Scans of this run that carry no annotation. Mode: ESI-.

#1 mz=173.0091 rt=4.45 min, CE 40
> 74.432 -- 8
> 85.490 -- 7
> 98.514 -- 6
> 111.695 -- 7
> 122.752 -- 6
> 154.947 -- 100

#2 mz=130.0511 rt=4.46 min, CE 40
> 61.988 -- 100
> 62.178 -- 65

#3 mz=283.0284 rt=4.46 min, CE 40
> 59.014 -- 27
> 77.919 -- 4
> 132.075 -- 4
> 201.025 -- 24
> 201.071 -- 44
> 202.079 -- 100
> 203.087 -- 95

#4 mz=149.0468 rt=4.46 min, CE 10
> 61.988 -- 78
> 63.993 -- 76
> 149.047 -- 100

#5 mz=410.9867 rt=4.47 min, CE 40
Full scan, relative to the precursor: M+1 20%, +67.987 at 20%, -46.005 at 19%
> 50.965 -- 4
> 59.014 -- 41
> 66.918 -- 4
> 141.017 -- 26
> 201.072 -- 62
> 202.079 -- 96
> 203.087 -- 100
> 246.982 -- 36

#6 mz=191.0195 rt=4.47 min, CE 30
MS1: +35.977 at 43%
> 92.731 -- 88
> 154.136 -- 100
> 184.584 -- 87

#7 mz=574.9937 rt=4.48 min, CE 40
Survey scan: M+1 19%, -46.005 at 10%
> 59.014 -- 22
> 141.017 -- 19
> 201.032 -- 4
> 201.072 -- 38
> 202.079 -- 87
> 203.087 -- 100
> 220.958 -- 4
> 246.981 -- 29
> 293.269 -- 4
> 328.984 -- 18
> 410.990 -- 6

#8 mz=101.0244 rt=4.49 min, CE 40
> 98.047 -- 100

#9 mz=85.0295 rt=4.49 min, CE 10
> 57.993 -- 100
> 85.029 -- 71

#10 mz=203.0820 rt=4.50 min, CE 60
> 59.014 -- 100
> 61.988 -- 8
> 178.929 -- 5
> 201.071 -- 60

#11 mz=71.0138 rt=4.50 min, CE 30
> 60.105 -- 9
> 71.014 -- 100

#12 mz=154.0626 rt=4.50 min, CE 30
> 60.032 -- 42
> 105.069 -- 59
> 112.052 -- 66
> 154.062 -- 100

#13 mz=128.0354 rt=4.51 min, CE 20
> 50.095 -- 2
> 52.128 -- 2
> 107.811 -- 2
> 109.400 -- 2
> 110.346 -- 2
> 125.478 -- 2
> 128.035 -- 100

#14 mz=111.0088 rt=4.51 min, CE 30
> 68.025 -- 100
> 98.023 -- 83

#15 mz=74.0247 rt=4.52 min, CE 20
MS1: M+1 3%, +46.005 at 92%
> 74.004 -- 1
> 74.025 -- 100

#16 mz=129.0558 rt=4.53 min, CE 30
> 60.083 -- 97
> 63.667 -- 100
> 77.351 -- 85
> 125.684 -- 85

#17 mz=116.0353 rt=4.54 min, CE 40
> 99.926 -- 100

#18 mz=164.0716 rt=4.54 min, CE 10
> 98.487 -- 100
> 157.856 -- 99

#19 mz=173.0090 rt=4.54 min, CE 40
> 69.982 -- 7
> 135.190 -- 7
> 154.948 -- 100

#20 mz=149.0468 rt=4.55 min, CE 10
> 61.988 -- 63
> 63.993 -- 77
> 149.047 -- 100

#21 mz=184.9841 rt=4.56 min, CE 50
> 56.859 -- 82
> 63.739 -- 100
> 99.321 -- 77
> 106.789 -- 91
> 131.510 -- 85

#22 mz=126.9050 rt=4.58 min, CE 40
> 59.014 -- 4
> 109.041 -- 3
> 111.120 -- 2
> 126.905 -- 100

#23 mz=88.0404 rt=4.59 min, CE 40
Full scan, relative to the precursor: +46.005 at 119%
> 78.945 -- 2
> 88.041 -- 100

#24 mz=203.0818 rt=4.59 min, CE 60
> 59.014 -- 100
> 61.988 -- 10
> 145.063 -- 11
> 201.072 -- 81

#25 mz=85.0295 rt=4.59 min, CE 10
> 57.994 -- 66
> 85.029 -- 100

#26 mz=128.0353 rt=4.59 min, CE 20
> 60.418 -- 2
> 63.585 -- 2
> 84.108 -- 2
> 87.776 -- 2
> 96.240 -- 2
> 106.240 -- 2
> 113.351 -- 2
> 128.035 -- 100

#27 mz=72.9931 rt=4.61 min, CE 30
> 72.993 -- 26
> 73.029 -- 100

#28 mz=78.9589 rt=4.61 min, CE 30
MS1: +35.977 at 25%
> 62.251 -- 9
> 78.959 -- 100

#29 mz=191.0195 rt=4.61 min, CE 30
> 54.383 -- 88
> 85.331 -- 79
> 140.678 -- 100

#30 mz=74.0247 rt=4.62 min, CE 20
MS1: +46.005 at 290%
> 74.025 -- 100

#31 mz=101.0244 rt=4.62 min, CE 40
> 93.740 -- 85
> 96.361 -- 100

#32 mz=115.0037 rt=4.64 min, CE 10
> 71.014 -- 100

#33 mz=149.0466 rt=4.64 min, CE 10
> 61.988 -- 90
> 63.993 -- 66
> 149.047 -- 100

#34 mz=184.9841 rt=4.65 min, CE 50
> 67.053 -- 45
> 78.959 -- 100
> 110.985 -- 82
> 158.012 -- 49
> 184.984 -- 58

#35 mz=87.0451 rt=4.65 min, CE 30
> 51.111 -- 100
> 59.417 -- 98

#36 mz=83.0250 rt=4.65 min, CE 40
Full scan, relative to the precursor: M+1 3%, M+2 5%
> 68.002 -- 5
> 83.025 -- 100

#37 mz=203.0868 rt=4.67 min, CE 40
> 59.014 -- 100
> 77.970 -- 4
> 159.033 -- 5
> 201.071 -- 50
> 203.088 -- 89

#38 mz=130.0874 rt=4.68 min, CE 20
> 61.988 -- 12
> 130.088 -- 100

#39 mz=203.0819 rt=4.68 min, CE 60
> 59.014 -- 100
> 61.018 -- 5
> 140.961 -- 6
> 201.072 -- 64

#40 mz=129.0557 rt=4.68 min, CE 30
> 53.491 -- 88
> 56.426 -- 100
> 129.056 -- 97

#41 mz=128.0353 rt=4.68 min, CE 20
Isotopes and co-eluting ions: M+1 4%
> 85.761 -- 2
> 128.035 -- 100

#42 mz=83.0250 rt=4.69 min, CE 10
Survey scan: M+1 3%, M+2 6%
> 51.016 -- 46
> 57.993 -- 100
> 63.298 -- 42

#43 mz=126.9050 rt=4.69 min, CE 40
> 59.014 -- 3
> 90.908 -- 3
> 126.905 -- 100

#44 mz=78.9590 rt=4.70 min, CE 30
> 53.686 -- 27
> 78.959 -- 100

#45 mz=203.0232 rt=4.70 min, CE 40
> 59.014 -- 100
> 125.081 -- 5
> 126.834 -- 5
> 153.057 -- 4
> 154.079 -- 4
> 181.925 -- 6
> 201.072 -- 41
> 203.025 -- 12

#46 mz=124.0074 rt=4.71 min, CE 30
> 59.014 -- 31
> 124.008 -- 100

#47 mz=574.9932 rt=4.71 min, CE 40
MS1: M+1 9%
> 54.036 -- 4
> 59.014 -- 24
> 80.088 -- 4
> 141.018 -- 28
> 145.094 -- 4
> 147.830 -- 4
> 201.072 -- 46
> 202.079 -- 87
> 203.088 -- 100
> 246.982 -- 30
> 328.986 -- 26
> 524.263 -- 4

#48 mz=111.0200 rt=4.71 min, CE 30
> 53.153 -- 8
> 54.971 -- 8
> 62.700 -- 7
> 66.792 -- 7
> 70.307 -- 8
> 73.646 -- 9
> 74.863 -- 9
> 103.896 -- 8
> 111.020 -- 100

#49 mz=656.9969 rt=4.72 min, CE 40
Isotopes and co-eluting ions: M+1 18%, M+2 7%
> 59.014 -- 27
> 61.988 -- 5
> 80.110 -- 5
> 141.017 -- 27
> 201.071 -- 48
> 202.079 -- 93
> 203.087 -- 100
> 246.981 -- 44
> 328.983 -- 34
> 410.987 -- 18

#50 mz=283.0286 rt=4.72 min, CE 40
> 59.014 -- 32
> 118.970 -- 6
> 201.026 -- 22
> 201.071 -- 54
> 202.079 -- 91
> 203.087 -- 100

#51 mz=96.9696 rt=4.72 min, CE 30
> 78.959 -- 100
> 96.969 -- 45

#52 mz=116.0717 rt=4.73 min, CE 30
> 99.926 -- 20
> 116.072 -- 100

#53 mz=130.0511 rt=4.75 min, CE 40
> 61.988 -- 100
> 115.057 -- 99

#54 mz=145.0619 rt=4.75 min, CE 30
> 61.988 -- 97
> 66.010 -- 86
> 101.072 -- 38
> 109.041 -- 51
> 118.017 -- 43
> 127.051 -- 65
> 145.062 -- 100

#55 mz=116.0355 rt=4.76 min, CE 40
> 79.981 -- 19
> 98.026 -- 16
> 99.926 -- 100

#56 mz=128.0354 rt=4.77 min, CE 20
> 50.633 -- 2
> 51.784 -- 2
> 53.157 -- 3
> 56.407 -- 2
> 104.692 -- 2
> 128.035 -- 100

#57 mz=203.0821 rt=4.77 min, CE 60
> 59.014 -- 100
> 159.174 -- 4
> 201.072 -- 51

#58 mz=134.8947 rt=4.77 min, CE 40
> 66.010 -- 17
> 71.926 -- 1
> 92.025 -- 5
> 93.021 -- 8
> 99.926 -- 4
> 108.032 -- 11
> 134.895 -- 100

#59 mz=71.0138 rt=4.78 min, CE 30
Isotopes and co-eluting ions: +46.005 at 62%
> 71.014 -- 100

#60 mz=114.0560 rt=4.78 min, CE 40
> 56.041 -- 11
> 64.434 -- 14
> 71.723 -- 16
> 77.908 -- 12
> 114.056 -- 100

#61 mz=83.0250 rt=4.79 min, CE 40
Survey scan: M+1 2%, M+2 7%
> 68.001 -- 6
> 83.025 -- 100

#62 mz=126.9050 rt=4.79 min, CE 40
> 59.014 -- 5
> 81.784 -- 2
> 86.313 -- 2
> 126.905 -- 100

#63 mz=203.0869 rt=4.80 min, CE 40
> 59.014 -- 83
> 132.064 -- 4
> 201.072 -- 44
> 203.087 -- 100

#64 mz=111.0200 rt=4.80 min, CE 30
> 83.014 -- 11
> 111.020 -- 100

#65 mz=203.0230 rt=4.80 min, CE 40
> 59.014 -- 100
> 108.126 -- 4
> 159.033 -- 4
> 161.012 -- 5
> 201.072 -- 45
> 203.024 -- 11

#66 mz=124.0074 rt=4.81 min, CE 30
> 79.957 -- 40
> 124.008 -- 100

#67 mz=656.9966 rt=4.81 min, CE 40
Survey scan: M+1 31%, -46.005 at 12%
> 59.014 -- 26
> 75.040 -- 4
> 141.017 -- 27
> 164.976 -- 4
> 201.071 -- 45
> 202.079 -- 88
> 203.087 -- 100
> 246.982 -- 45
> 311.232 -- 4
> 328.984 -- 32
> 410.987 -- 13
> 541.221 -- 4
> 620.946 -- 4

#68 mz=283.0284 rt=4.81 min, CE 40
> 59.014 -- 34
> 118.970 -- 5
> 201.025 -- 21
> 201.071 -- 47
> 202.079 -- 99
> 202.977 -- 4
> 203.087 -- 100

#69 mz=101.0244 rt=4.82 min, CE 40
> 50.206 -- 97
> 53.209 -- 100
> 93.960 -- 97

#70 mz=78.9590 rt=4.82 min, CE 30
> 78.919 -- 54
> 78.959 -- 19
> 79.018 -- 100

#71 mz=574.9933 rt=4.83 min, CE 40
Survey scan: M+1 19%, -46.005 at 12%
> 59.014 -- 20
> 92.888 -- 5
> 141.017 -- 19
> 201.072 -- 39
> 202.054 -- 3
> 202.079 -- 100
> 203.087 -- 92
> 246.981 -- 27
> 328.984 -- 28
> 410.988 -- 4
> 514.791 -- 4
> 559.164 -- 4

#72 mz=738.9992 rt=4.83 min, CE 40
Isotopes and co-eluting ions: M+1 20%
> 59.014 -- 21
> 141.017 -- 27
> 201.071 -- 45
> 202.056 -- 7
> 202.079 -- 100
> 203.087 -- 98
> 246.897 -- 5
> 246.981 -- 39
> 328.984 -- 24
> 410.986 -- 24
> 492.994 -- 6

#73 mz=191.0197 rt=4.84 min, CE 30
> 58.309 -- 100
> 58.721 -- 88
> 59.439 -- 85

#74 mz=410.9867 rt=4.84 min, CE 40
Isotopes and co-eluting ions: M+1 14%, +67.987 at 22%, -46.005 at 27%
> 59.014 -- 38
> 77.940 -- 3
> 78.077 -- 4
> 101.088 -- 3
> 141.017 -- 25
> 182.199 -- 4
> 201.071 -- 44
> 202.079 -- 100
> 203.087 -- 87
> 246.982 -- 26
> 328.985 -- 6

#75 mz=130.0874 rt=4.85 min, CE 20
> 61.989 -- 6
> 130.087 -- 100

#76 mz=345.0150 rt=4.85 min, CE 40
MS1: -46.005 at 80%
> 59.014 -- 29
> 141.017 -- 20
> 193.180 -- 4
> 201.071 -- 46
> 202.079 -- 95
> 203.087 -- 100
> 270.314 -- 4

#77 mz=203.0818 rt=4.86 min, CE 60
> 59.014 -- 93
> 59.070 -- 5
> 60.017 -- 7
> 201.071 -- 100

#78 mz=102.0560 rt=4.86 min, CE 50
> 51.477 -- 43
> 57.994 -- 39
> 61.989 -- 100

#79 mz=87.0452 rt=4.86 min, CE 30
> 53.318 -- 66
> 54.098 -- 55
> 58.293 -- 58
> 77.015 -- 52
> 87.045 -- 100

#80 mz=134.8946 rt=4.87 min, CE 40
> 66.010 -- 19
> 79.950 -- 1
> 92.025 -- 3
> 93.020 -- 7
> 99.926 -- 4
> 108.032 -- 9
> 134.895 -- 100

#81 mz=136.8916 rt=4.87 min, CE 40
> 93.035 -- 3
> 99.926 -- 5
> 136.892 -- 100

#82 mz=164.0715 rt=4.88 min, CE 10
> 51.583 -- 52
> 69.739 -- 52
> 87.254 -- 45
> 137.308 -- 45
> 147.363 -- 47
> 164.072 -- 100

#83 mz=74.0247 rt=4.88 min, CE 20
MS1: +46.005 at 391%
> 74.004 -- 5
> 74.025 -- 100

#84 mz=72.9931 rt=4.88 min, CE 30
> 72.993 -- 23
> 73.030 -- 100

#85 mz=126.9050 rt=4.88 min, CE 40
> 59.014 -- 4
> 75.208 -- 2
> 85.303 -- 2
> 126.905 -- 100

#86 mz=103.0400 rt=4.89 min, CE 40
> 51.478 -- 41
> 55.115 -- 37
> 76.007 -- 100

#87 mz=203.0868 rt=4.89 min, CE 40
> 57.948 -- 3
> 59.014 -- 62
> 159.033 -- 3
> 201.072 -- 59
> 201.096 -- 3
> 203.087 -- 100

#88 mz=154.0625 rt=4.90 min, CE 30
> 54.116 -- 61
> 59.572 -- 53
> 112.052 -- 100
> 112.305 -- 58

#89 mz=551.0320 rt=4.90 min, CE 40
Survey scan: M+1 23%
> 61.988 -- 21
> 143.992 -- 10
> 163.821 -- 3
> 201.072 -- 55
> 201.093 -- 5
> 202.079 -- 100
> 202.977 -- 4
> 203.087 -- 98
> 514.021 -- 3

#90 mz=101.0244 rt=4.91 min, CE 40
> 73.888 -- 95
> 88.380 -- 81
> 90.301 -- 100

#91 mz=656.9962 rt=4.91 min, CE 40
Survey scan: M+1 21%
> 57.035 -- 5
> 59.014 -- 30
> 61.989 -- 5
> 141.017 -- 43
> 201.072 -- 56
> 202.079 -- 94
> 203.087 -- 100
> 246.982 -- 54
> 328.986 -- 37
> 410.988 -- 30
> 435.412 -- 5
> 563.180 -- 6

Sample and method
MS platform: Thermo Orbitrap Exploris 120
Run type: pooled QC
Method: QC scan range m/z 70-1050
This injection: chromatography: HILIC; Atlantis Premier BEH Z-HILIC Column (2.1 × 100 mm, 1.7 μm); material: Colon
Title: Untargeted metabolomics of the colon tissues from TIGARf/f mice and TIGARf/fVil1-Cre mice
